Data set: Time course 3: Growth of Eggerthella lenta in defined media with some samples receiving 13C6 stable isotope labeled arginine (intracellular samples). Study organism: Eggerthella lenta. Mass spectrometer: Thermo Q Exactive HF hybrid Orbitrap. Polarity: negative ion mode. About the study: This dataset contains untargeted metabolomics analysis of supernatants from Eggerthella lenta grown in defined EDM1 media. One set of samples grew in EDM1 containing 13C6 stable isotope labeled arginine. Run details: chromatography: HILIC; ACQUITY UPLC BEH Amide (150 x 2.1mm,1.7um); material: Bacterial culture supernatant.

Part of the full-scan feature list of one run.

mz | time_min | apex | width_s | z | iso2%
229.973 | 2.43 | 1.3e4 | 12 | - | -
362.780 | 2.43 | 1.3e4 | 41 | - | -
319.889 | 2.43 | 1.1e4 | 18 | - | -
112.052 | 2.43 | 1.1e4 | 7 | - | -
190.889 | 2.43 | 1.0e4 | 21 | - | -
143.054 | 2.43 | 1.0e4 | 49 | - | -
206.155 | 2.43 | 9.7e3 | 16 | - | -
101.952 | 2.43 | 8.6e3 | 6 | - | -
265.912 | 2.43 | 7.3e3 | 7 | - | -
299.866 | 2.45 | 4.6e4 | 81 | - | -
92.026 | 2.45 | 1.2e4 | 25 | - | -
273.884 | 2.45 | 1.1e4 | 72 | - | -
291.200 | 2.45 | 9.4e3 | 16 | - | -
215.010 | 2.45 | 9.3e3 | 6 | - | -
63.956 | 2.45 | 8.4e3 | 16 | - | -
115.015 | 2.45 | 7.5e3 | 7 | - | -
144.956 | 2.46 | 2.3e4 | 7 | - | -
150.935 | 2.46 | 9.4e3 | 23 | - | -
311.857 | 2.46 | 8.0e3 | 13 | - | -
99.045 | 2.47 | 8.1e3 | 14 | - | -
498.785 | 2.47 | 8.0e3 | 4 | - | -
146.971 | 2.48 | 1.3e4 | 19 | - | -
196.922 | 2.48 | 9.5e3 | 19 | - | -
248.887 | 2.48 | 9.3e3 | 11 | - | -
116.058 | 2.48 | 7.8e3 | 18 | - | -
212.016 | 2.49 | 1.7e4 | 4 | - | -
235.860 | 2.49 | 8.7e3 | 7 | - | -
325.844 | 2.49 | 7.7e3 | 5 | - | -
318.830 | 2.51 | 1.2e4 | 38 | - | -
271.921 | 2.51 | 1.0e4 | 13 | - | -
231.918 | 2.51 | 1.0e4 | 4 | - | -
146.999 | 2.51 | 7.8e3 | 6 | - | -
171.066 | 2.51 | 7.4e3 | 10 | - | -
242.176 | 2.51 | 7.3e3 | 6 | - | -
313.838 | 2.52 | 1.6e4 | 29 | - | -
136.895 | 2.52 | 1.3e4 | 202 | - | -
286.835 | 2.52 | 1.2e4 | 11 | - | -
354.032 | 2.52 | 1.1e4 | 26 | - | -
112.981 | 2.52 | 1.1e4 | 6 | - | -
230.902 | 2.52 | 1.1e4 | 21 | - | -
